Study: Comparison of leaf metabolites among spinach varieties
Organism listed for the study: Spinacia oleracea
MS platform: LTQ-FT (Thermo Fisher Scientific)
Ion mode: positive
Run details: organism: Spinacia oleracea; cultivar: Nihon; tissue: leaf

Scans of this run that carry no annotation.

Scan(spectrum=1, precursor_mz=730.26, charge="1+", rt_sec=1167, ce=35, mz_values=[325.46, 329.39, 343.50, 411.01, 414.98, 443.14, 478.57, 491.12, 495.98, 523.09, 545.46, 551.80, 569.28, 596.36, 598.19, 599.12, 660.94, 670.35, 696.83, 707.71, 709.02], intensity_values=[63, 16, 13, 14, 7, 29, 46, 7, 15, 83, 17, 32, 100, 16, 31, 9, 42, 21, 20, 24, 31])

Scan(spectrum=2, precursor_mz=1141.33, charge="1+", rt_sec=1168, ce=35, mz_values=[1054.52, 1082.52, 1083.65, 1112.52, 1122.56, 1123.68], intensity_values=[4, 100, 40, 2, 43, 17])

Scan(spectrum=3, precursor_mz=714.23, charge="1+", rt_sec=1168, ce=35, mz_values=[244.21, 257.06, 271.28, 312.43, 325.42, 329.71, 357.06, 359.17, 362.52, 371.97, 411.33, 424.87, 447.09, 456.21, 460.22, 469.16, 470.02, 471.28, 483.97, 502.23, 515.94, 539.67, 548.71, 554.69, 568.33, 590.41, 632.38, 633.36, 639.31, 646.51, 666.14, 667.81, 670.06, 672.73, 683.45, 696.34], intensity_values=[100, 9, 3, 6, 4, 4, 11, 7, 5, 7, 10, 5, 5, 6, 5, 7, 5, 16, 9, 4, 8, 7, 5, 8, 20, 9, 13, 5, 25, 8, 16, 5, 5, 9, 12, 22])

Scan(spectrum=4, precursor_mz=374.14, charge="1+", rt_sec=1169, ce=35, mz_values=[117.33, 136.46, 153.31, 164.29, 177.22, 180.27, 187.14, 195.14, 211.78, 214.38, 300.03, 303.59, 312.97, 314.55, 324.22, 325.39, 333.36, 338.17, 338.92, 344.29, 354.08, 356.22, 357.08, 360.18], intensity_values=[3, 2, 5, 23, 42, 2, 3, 100, 3, 4, 6, 3, 4, 5, 2, 14, 6, 3, 7, 13, 4, 79, 11, 9])

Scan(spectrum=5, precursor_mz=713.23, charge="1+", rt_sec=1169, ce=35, mz_values=[265.00, 289.06, 309.05, 350.40, 355.45, 375.07, 378.99, 398.46, 443.06, 446.43, 464.23, 465.37, 518.93, 520.21, 534.20, 537.29, 542.34, 551.02, 581.27, 676.11, 677.80, 680.06, 695.06, 696.10, 698.93], intensity_values=[30, 15, 17, 18, 30, 20, 15, 37, 18, 17, 21, 24, 10, 15, 38, 53, 27, 58, 29, 16, 33, 5, 100, 17, 21])

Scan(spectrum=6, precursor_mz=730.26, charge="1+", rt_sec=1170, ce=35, mz_values=[244.33, 260.18, 273.10, 326.35, 344.03, 388.35, 391.48, 395.09, 453.30, 497.26, 500.47, 514.12, 526.04, 538.23, 540.28, 549.09, 556.39, 578.46, 591.09, 596.33, 597.76, 606.32, 611.23, 629.76, 640.57, 694.25, 695.24, 701.73, 712.04, 714.58, 718.32], intensity_values=[12, 7, 8, 17, 20, 32, 23, 36, 5, 33, 10, 34, 24, 4, 19, 4, 32, 60, 46, 12, 34, 11, 32, 29, 28, 25, 22, 30, 22, 5, 100])

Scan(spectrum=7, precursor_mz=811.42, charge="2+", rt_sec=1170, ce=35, mz_values=[439.10, 456.15, 666.14, 666.91, 680.20, 680.94, 722.33, 723.03, 727.75, 728.51, 736.73, 737.45, 788.51, 793.30, 794.01, 801.86, 994.60, 995.50, 1065.42, 1066.45, 1164.50, 1165.49, 1166.50, 1221.69, 1222.58, 1223.60, 1359.61], intensity_values=[2, 3, 16, 3, 56, 12, 4, 13, 6, 5, 100, 28, 23, 9, 4, 4, 3, 3, 6, 7, 8, 19, 6, 4, 7, 3, 2])

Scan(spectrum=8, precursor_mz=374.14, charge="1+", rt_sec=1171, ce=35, mz_values=[136.41, 137.35, 143.57, 145.29, 162.36, 164.25, 174.22, 177.14, 178.25, 179.96, 181.08, 189.08, 194.41, 195.22, 196.35, 198.97, 212.23, 217.09, 243.34, 267.27, 286.80, 288.54, 313.95, 327.29, 331.99, 338.48, 346.30, 351.37, 352.39, 356.17, 357.33, 360.27], intensity_values=[7, 2, 7, 3, 5, 27, 4, 46, 5, 4, 4, 3, 9, 100, 5, 3, 12, 3, 3, 4, 5, 6, 7, 4, 5, 14, 7, 14, 5, 31, 3, 3])

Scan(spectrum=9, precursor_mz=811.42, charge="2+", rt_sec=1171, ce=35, mz_values=[308.30, 665.80, 666.51, 680.09, 680.94, 722.65, 727.70, 736.63, 737.41, 788.11, 788.95, 793.16, 793.81, 801.69, 994.38, 995.40, 1065.41, 1066.46, 1164.52, 1165.50, 1166.58, 1221.46, 1222.55], intensity_values=[3, 7, 10, 52, 9, 13, 5, 100, 16, 20, 4, 6, 4, 3, 4, 3, 6, 5, 15, 13, 4, 6, 6])

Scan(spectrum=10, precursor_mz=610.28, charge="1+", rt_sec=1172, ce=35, mz_values=[192.22, 195.20, 196.23, 236.21, 237.31, 349.15, 365.29, 366.23, 368.27, 369.24, 380.13, 397.22, 398.26, 434.19, 436.17, 437.24, 448.21, 449.18, 577.18, 578.17, 592.24, 593.30], intensity_values=[2, 15, 6, 6, 4, 2, 8, 12, 5, 9, 2, 52, 82, 3, 7, 12, 54, 100, 4, 30, 5, 3])

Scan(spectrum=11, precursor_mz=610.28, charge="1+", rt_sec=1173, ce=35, mz_values=[174.25, 195.13, 196.18, 224.26, 236.16, 237.21, 337.26, 349.16, 365.28, 366.20, 367.50, 368.24, 369.17, 397.19, 398.18, 414.27, 434.14, 435.42, 436.21, 437.20, 448.16, 449.12, 577.16, 578.19, 592.24, 593.32], intensity_values=[2, 16, 4, 2, 8, 4, 3, 3, 9, 12, 2, 9, 10, 71, 99, 3, 3, 5, 10, 13, 76, 100, 9, 34, 6, 3])

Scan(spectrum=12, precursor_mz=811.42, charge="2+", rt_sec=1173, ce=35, mz_values=[308.16, 665.57, 666.50, 680.23, 681.03, 722.90, 727.93, 736.91, 737.80, 788.51, 793.50, 794.31, 995.34, 1065.46, 1066.47, 1067.53, 1164.51, 1165.50, 1166.56, 1221.68, 1222.57, 1223.55], intensity_values=[3, 3, 11, 42, 11, 14, 4, 100, 4, 18, 6, 4, 4, 3, 7, 2, 7, 16, 5, 3, 7, 2])

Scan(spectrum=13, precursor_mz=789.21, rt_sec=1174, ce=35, mz_values=[308.33, 317.35, 318.18, 333.10, 433.74, 456.94, 465.12, 494.91, 534.13, 537.23, 540.65, 544.17, 573.44, 589.05, 589.85, 597.03, 611.17, 613.57, 633.03, 637.07, 655.33, 656.92, 683.25, 706.23, 708.59, 735.63, 741.31, 754.30, 761.07, 763.51, 767.54, 768.30, 771.77, 773.28, 774.47, 777.20], intensity_values=[7, 11, 6, 100, 6, 7, 17, 13, 5, 12, 11, 5, 5, 5, 6, 5, 16, 5, 5, 13, 7, 23, 5, 12, 16, 13, 10, 17, 17, 38, 7, 6, 24, 22, 16, 25])

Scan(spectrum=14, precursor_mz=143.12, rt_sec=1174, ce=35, mz_values=[97.18, 102.16, 107.28, 113.03, 122.10, 122.75, 125.20, 130.98, 133.88], intensity_values=[7, 3, 2, 3, 6, 3, 100, 6, 4])

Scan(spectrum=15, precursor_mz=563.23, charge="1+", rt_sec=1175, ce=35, mz_values=[182.21, 183.13, 210.33, 225.14, 228.06, 307.21, 343.62, 400.33, 401.25, 404.37, 425.32, 430.94, 432.45, 433.34, 440.95, 442.29, 448.40, 475.50, 484.31, 487.74, 491.73, 497.57, 505.68, 506.32, 523.33, 531.37, 532.33, 533.51, 534.35, 535.01, 540.04, 544.93, 547.73, 549.10, 553.64, 554.55], intensity_values=[3, 3, 2, 6, 7, 8, 7, 22, 4, 3, 3, 2, 5, 5, 7, 3, 3, 26, 2, 3, 4, 6, 3, 4, 2, 9, 15, 100, 28, 6, 3, 8, 3, 4, 45, 11])

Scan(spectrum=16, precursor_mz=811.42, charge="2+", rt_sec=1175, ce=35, mz_values=[308.20, 666.26, 666.88, 680.19, 680.94, 723.06, 728.18, 736.76, 737.40, 738.05, 788.53, 793.52, 794.35, 801.71, 802.36, 994.48, 995.53, 1065.48, 1066.44, 1067.47, 1164.66, 1165.55, 1166.61, 1221.81, 1222.64, 1223.52], intensity_values=[4, 17, 4, 55, 20, 18, 5, 100, 32, 4, 28, 11, 3, 2, 2, 5, 5, 5, 7, 2, 9, 17, 8, 7, 7, 4])

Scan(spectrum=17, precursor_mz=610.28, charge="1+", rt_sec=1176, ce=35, mz_values=[174.22, 192.22, 195.09, 196.23, 224.15, 236.20, 237.22, 348.30, 354.24, 365.23, 366.17, 367.46, 368.18, 369.17, 397.22, 398.22, 434.22, 435.24, 436.21, 437.20, 448.17, 449.29, 577.16, 578.25, 592.24, 593.28], intensity_values=[3, 3, 16, 5, 3, 6, 4, 2, 2, 9, 14, 3, 9, 11, 66, 96, 2, 3, 12, 13, 80, 100, 8, 39, 5, 5])

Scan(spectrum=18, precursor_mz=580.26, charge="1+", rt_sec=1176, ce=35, mz_values=[176.17, 197.36, 249.35, 295.29, 297.11, 308.07, 319.96, 335.43, 336.37, 348.13, 352.61, 367.29, 368.38, 397.24, 401.78, 419.51, 423.07, 429.97, 441.33, 447.15, 448.76, 455.82, 460.28, 477.17, 499.17, 501.66, 503.79, 511.00, 512.77, 521.00, 548.26, 550.80, 559.36, 562.32, 564.39, 571.49], intensity_values=[8, 9, 9, 7, 9, 7, 7, 8, 14, 4, 12, 61, 100, 4, 10, 6, 5, 5, 10, 4, 7, 12, 7, 10, 5, 9, 5, 10, 4, 13, 46, 15, 14, 27, 31, 14])

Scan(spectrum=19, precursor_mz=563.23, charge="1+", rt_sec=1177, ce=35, mz_values=[163.52, 207.27, 221.63, 306.99, 313.64, 314.61, 328.69, 353.12, 400.76, 409.97, 432.96, 433.95, 457.85, 472.84, 475.40, 481.28, 484.40, 498.80, 509.19, 523.12, 524.45, 525.69, 527.50, 531.74, 533.14, 534.12, 534.86, 535.49, 536.66, 541.74, 545.20, 546.77, 547.84, 550.07, 553.68, 554.73], intensity_values=[4, 4, 4, 9, 3, 4, 4, 5, 21, 4, 11, 10, 7, 7, 33, 8, 9, 19, 4, 6, 5, 8, 4, 17, 33, 100, 50, 6, 7, 18, 19, 6, 4, 8, 23, 8])

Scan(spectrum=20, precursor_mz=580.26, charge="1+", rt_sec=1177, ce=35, mz_values=[167.26, 195.03, 224.19, 241.05, 244.08, 269.28, 298.35, 308.43, 335.23, 336.11, 339.01, 366.75, 367.47, 368.42, 382.23, 398.05, 404.43, 413.06, 425.69, 442.17, 448.39, 480.95, 487.29, 489.70, 499.49, 505.97, 516.25, 520.78, 521.46, 528.27, 544.44, 548.28, 550.66, 562.19, 563.00, 571.17], intensity_values=[8, 12, 11, 17, 14, 6, 18, 7, 11, 12, 8, 19, 96, 100, 11, 6, 7, 6, 12, 5, 5, 14, 8, 10, 19, 5, 12, 8, 6, 6, 7, 65, 12, 20, 26, 16])

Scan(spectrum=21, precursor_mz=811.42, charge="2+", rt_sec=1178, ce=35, mz_values=[308.10, 456.15, 666.40, 679.92, 680.68, 722.82, 723.61, 728.08, 736.75, 737.47, 788.48, 789.53, 793.59, 802.09, 995.38, 1065.43, 1066.44, 1164.48, 1165.54, 1166.59, 1221.58, 1222.47, 1223.60], intensity_values=[4, 2, 16, 22, 52, 14, 3, 6, 100, 35, 27, 2, 11, 3, 4, 3, 7, 11, 18, 6, 3, 7, 3])

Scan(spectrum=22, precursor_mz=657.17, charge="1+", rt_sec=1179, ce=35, mz_values=[333.12, 479.04, 481.04, 495.06], intensity_values=[64, 6, 2, 100])

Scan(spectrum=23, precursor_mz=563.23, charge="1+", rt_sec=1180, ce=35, mz_values=[207.24, 209.92, 250.19, 315.36, 343.71, 351.28, 391.17, 400.60, 401.50, 404.16, 428.28, 432.22, 433.00, 441.00, 442.14, 475.40, 485.01, 489.00, 491.07, 493.73, 497.54, 498.57, 499.30, 523.23, 524.88, 532.05, 533.65, 534.49, 540.61, 542.19, 545.25, 549.30, 550.61, 551.27, 553.48, 554.12], intensity_values=[5, 4, 4, 3, 3, 3, 3, 12, 12, 3, 5, 7, 12, 5, 5, 17, 4, 3, 5, 6, 10, 14, 5, 3, 4, 9, 100, 31, 3, 17, 6, 7, 6, 3, 20, 3])

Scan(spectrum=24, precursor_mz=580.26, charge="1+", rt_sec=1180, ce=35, mz_values=[195.33, 237.21, 251.22, 285.10, 309.18, 324.40, 335.97, 339.31, 350.26, 352.38, 367.20, 368.31, 382.31, 386.59, 394.05, 397.46, 398.42, 419.00, 434.15, 446.91, 455.20, 467.25, 490.74, 495.13, 499.00, 507.11, 526.28, 532.51, 547.23, 548.31, 549.80, 550.68, 553.15, 555.29, 562.19, 563.04], intensity_values=[20, 4, 4, 3, 7, 6, 4, 21, 3, 5, 27, 100, 6, 11, 5, 7, 3, 8, 9, 13, 4, 5, 5, 3, 7, 5, 9, 7, 12, 17, 31, 4, 5, 9, 19, 13])

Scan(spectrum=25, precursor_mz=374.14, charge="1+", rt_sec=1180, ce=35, mz_values=[164.15, 177.24, 193.42, 195.19, 211.93, 265.57, 284.54, 288.53, 302.17, 323.51, 338.24, 339.11, 344.08, 353.86, 355.81, 356.51, 360.29], intensity_values=[3, 29, 2, 100, 7, 3, 2, 4, 2, 3, 8, 6, 2, 2, 4, 13, 9])

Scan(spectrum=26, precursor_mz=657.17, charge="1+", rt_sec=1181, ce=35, mz_values=[318.05, 333.15, 463.24, 466.29, 482.18, 495.11, 639.12], intensity_values=[3, 59, 3, 3, 2, 100, 6])

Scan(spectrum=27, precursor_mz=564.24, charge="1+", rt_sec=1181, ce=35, mz_values=[248.46, 327.24, 333.74, 337.96, 376.52, 385.85, 388.40, 400.67, 402.19, 403.19, 412.01, 433.47, 444.91, 446.88, 459.53, 475.75, 476.52, 485.14, 489.17, 497.90, 515.13, 527.31, 528.27, 532.79, 534.25, 535.02, 535.75, 541.46, 542.94, 543.68, 546.19, 547.27, 549.19, 552.43, 554.64, 555.26], intensity_values=[5, 4, 5, 4, 5, 16, 5, 5, 28, 5, 9, 16, 4, 4, 12, 4, 14, 9, 4, 6, 13, 14, 4, 7, 100, 25, 7, 6, 11, 4, 36, 8, 8, 6, 46, 16])

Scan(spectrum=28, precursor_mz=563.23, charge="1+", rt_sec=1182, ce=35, mz_values=[183.90, 207.23, 273.36, 343.34, 350.41, 372.39, 382.64, 383.92, 385.77, 400.88, 403.05, 432.41, 433.52, 441.43, 446.32, 452.84, 464.47, 475.05, 475.91, 484.84, 489.77, 511.86, 519.08, 522.27, 524.46, 531.48, 533.35, 534.52, 535.89, 542.06, 544.59, 545.26, 546.28, 548.00, 553.66, 554.65], intensity_values=[6, 7, 5, 17, 6, 5, 10, 5, 11, 26, 5, 12, 5, 30, 5, 14, 7, 19, 31, 17, 5, 6, 10, 7, 21, 15, 100, 80, 5, 12, 8, 23, 8, 11, 35, 14])

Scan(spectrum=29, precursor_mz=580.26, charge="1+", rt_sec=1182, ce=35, mz_values=[181.41, 186.07, 192.11, 195.22, 275.78, 284.27, 292.18, 310.02, 324.17, 335.31, 336.14, 366.04, 367.30, 368.27, 372.91, 401.32, 403.28, 417.96, 429.35, 434.40, 441.13, 448.66, 467.17, 472.39, 479.08, 482.73, 490.11, 495.78, 499.27, 512.68, 520.56, 526.23, 548.16, 558.39, 562.78, 564.29], intensity_values=[4, 6, 3, 10, 6, 6, 4, 5, 9, 10, 11, 6, 51, 100, 7, 8, 7, 4, 11, 4, 5, 7, 4, 4, 3, 11, 11, 7, 12, 16, 10, 20, 75, 15, 6, 18])

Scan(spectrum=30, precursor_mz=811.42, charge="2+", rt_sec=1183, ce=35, mz_values=[439.00, 666.26, 667.07, 680.21, 680.95, 722.90, 728.40, 736.92, 737.94, 787.80, 788.41, 789.10, 793.72, 995.41, 1065.48, 1066.44, 1067.35, 1164.71, 1165.54, 1166.56, 1221.79, 1222.57], intensity_values=[2, 10, 2, 39, 10, 12, 3, 100, 5, 2, 17, 3, 9, 4, 4, 5, 2, 8, 14, 6, 3, 5])

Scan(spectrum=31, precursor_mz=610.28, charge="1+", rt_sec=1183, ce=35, mz_values=[174.21, 192.21, 195.12, 196.14, 224.18, 236.20, 237.20, 337.29, 365.17, 366.23, 368.22, 369.24, 380.20, 381.31, 397.22, 398.26, 404.18, 405.27, 414.25, 434.20, 435.38, 436.19, 437.24, 448.21, 449.31, 577.34, 578.24, 592.23, 593.29], intensity_values=[4, 2, 19, 4, 3, 8, 3, 4, 10, 16, 10, 9, 2, 2, 93, 91, 2, 2, 2, 3, 5, 14, 12, 100, 100, 13, 33, 5, 4])

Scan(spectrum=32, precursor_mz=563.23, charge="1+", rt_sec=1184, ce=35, mz_values=[210.27, 307.09, 317.43, 381.12, 400.33, 420.05, 430.36, 432.41, 434.00, 441.43, 442.17, 444.65, 447.09, 475.28, 476.24, 482.25, 483.27, 484.25, 497.10, 500.16, 505.91, 506.94, 519.04, 522.63, 527.45, 531.33, 533.53, 534.27, 534.95, 541.18, 545.01, 549.08, 553.52, 554.47], intensity_values=[2, 5, 6, 2, 7, 4, 2, 10, 5, 3, 3, 3, 3, 12, 14, 5, 5, 5, 2, 2, 3, 4, 5, 4, 4, 15, 100, 44, 20, 3, 6, 6, 15, 18])

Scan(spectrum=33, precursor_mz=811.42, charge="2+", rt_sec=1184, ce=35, mz_values=[308.24, 538.35, 666.26, 667.01, 680.20, 680.98, 722.93, 727.66, 728.51, 736.73, 737.48, 788.53, 793.38, 794.05, 802.04, 995.53, 1065.52, 1066.48, 1067.53, 1164.54, 1165.52, 1166.66, 1221.57, 1222.52, 1223.57], intensity_values=[2, 2, 13, 6, 54, 17, 16, 2, 3, 100, 35, 20, 4, 5, 4, 3, 5, 8, 3, 8, 20, 6, 5, 7, 3])

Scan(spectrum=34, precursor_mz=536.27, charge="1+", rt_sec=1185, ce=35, mz_values=[175.20, 179.39, 189.22, 196.18, 215.18, 227.18, 281.02, 308.14, 329.14, 330.33, 333.12, 358.10, 358.85, 360.11, 370.86, 379.08, 387.28, 394.18, 405.03, 407.59, 442.94, 448.00, 458.25, 459.02, 462.76, 466.43, 468.44, 470.27, 483.01, 492.46, 498.03, 502.96, 513.82, 518.11, 519.68, 526.98], intensity_values=[6, 3, 13, 8, 4, 9, 8, 57, 5, 9, 5, 8, 4, 6, 7, 4, 23, 10, 9, 6, 10, 16, 11, 25, 8, 11, 10, 7, 28, 4, 8, 8, 17, 100, 42, 25])

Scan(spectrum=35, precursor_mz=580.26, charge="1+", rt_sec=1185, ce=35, mz_values=[193.20, 196.18, 210.43, 234.95, 265.23, 308.35, 324.24, 336.36, 338.68, 355.93, 366.20, 367.24, 368.29, 376.58, 413.97, 420.11, 423.32, 437.18, 467.27, 471.19, 475.40, 483.64, 490.33, 492.06, 508.20, 538.56, 543.14, 548.41, 555.64, 561.77, 562.87, 563.59, 564.85, 566.48, 570.69, 571.33], intensity_values=[4, 6, 5, 5, 9, 4, 4, 22, 5, 4, 4, 39, 100, 4, 5, 4, 8, 13, 13, 5, 6, 9, 16, 26, 12, 6, 8, 53, 9, 5, 13, 9, 28, 17, 8, 4])

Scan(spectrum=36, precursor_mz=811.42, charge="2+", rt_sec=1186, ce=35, mz_values=[308.21, 666.21, 667.04, 680.18, 680.94, 723.05, 728.08, 736.92, 737.99, 788.47, 793.54, 794.57, 801.96, 994.63, 1065.37, 1066.43, 1164.53, 1165.54, 1166.48, 1221.67, 1222.56], intensity_values=[3, 13, 3, 37, 17, 17, 6, 100, 6, 19, 7, 3, 2, 2, 2, 6, 10, 15, 4, 3, 7])

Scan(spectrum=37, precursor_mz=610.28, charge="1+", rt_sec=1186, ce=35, mz_values=[174.25, 192.31, 195.16, 196.12, 224.19, 236.17, 237.24, 336.25, 337.27, 349.07, 365.17, 366.17, 367.54, 368.19, 369.23, 380.27, 397.16, 398.22, 405.10, 435.39, 436.15, 437.23, 448.18, 449.26, 577.36, 578.22, 592.32, 593.27], intensity_values=[3, 2, 17, 5, 2, 9, 5, 2, 2, 4, 8, 14, 3, 5, 14, 2, 62, 100, 3, 4, 11, 10, 66, 92, 7, 35, 5, 4])

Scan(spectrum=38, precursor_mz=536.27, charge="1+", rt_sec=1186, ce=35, mz_values=[195.28, 216.37, 238.55, 246.47, 260.18, 280.56, 281.28, 283.37, 308.03, 339.44, 343.37, 363.81, 368.99, 374.21, 386.66, 389.37, 406.07, 421.35, 427.46, 430.73, 434.93, 447.42, 448.20, 449.89, 459.66, 466.45, 482.80, 487.87, 503.08, 504.55, 513.78, 518.08, 518.83, 520.58, 522.37, 525.40], intensity_values=[10, 7, 6, 6, 6, 14, 9, 11, 49, 5, 6, 4, 13, 14, 6, 7, 6, 7, 5, 13, 4, 10, 44, 5, 6, 8, 73, 6, 4, 6, 5, 100, 13, 14, 8, 9])

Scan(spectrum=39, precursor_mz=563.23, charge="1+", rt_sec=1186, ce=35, mz_values=[182.21, 210.17, 243.74, 244.69, 262.28, 316.62, 343.67, 350.25, 353.81, 359.03, 400.30, 401.02, 414.52, 418.72, 432.95, 441.26, 467.42, 475.04, 475.69, 501.15, 502.93, 504.80, 513.44, 517.47, 522.55, 531.34, 531.98, 533.62, 534.59, 540.75, 541.55, 542.81, 546.66, 549.31, 553.24, 554.13], intensity_values=[3, 5, 2, 3, 2, 3, 9, 3, 3, 3, 17, 10, 2, 2, 5, 4, 2, 8, 5, 2, 2, 3, 6, 5, 3, 4, 8, 100, 23, 6, 4, 4, 4, 3, 6, 11])

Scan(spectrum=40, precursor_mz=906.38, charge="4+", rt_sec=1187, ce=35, mz_values=[562.29, 826.65, 869.91, 982.78, 1009.47, 1017.13, 1023.58, 1025.88, 1036.66, 1068.66, 1073.48, 1076.57, 1082.61, 1088.59, 1089.26, 1092.48, 1106.43, 1109.66, 1115.01, 1115.80, 1116.70, 1119.04, 1121.25, 1121.92, 1126.06, 1132.49, 1159.49, 1160.11, 1164.51, 1165.31, 1170.51, 1369.86, 1400.87, 1428.40, 1524.44, 1552.17], intensity_values=[11, 16, 11, 12, 14, 21, 17, 13, 14, 12, 12, 41, 89, 73, 11, 18, 21, 17, 20, 44, 17, 18, 100, 81, 23, 19, 18, 24, 29, 15, 57, 11, 11, 14, 13, 12])
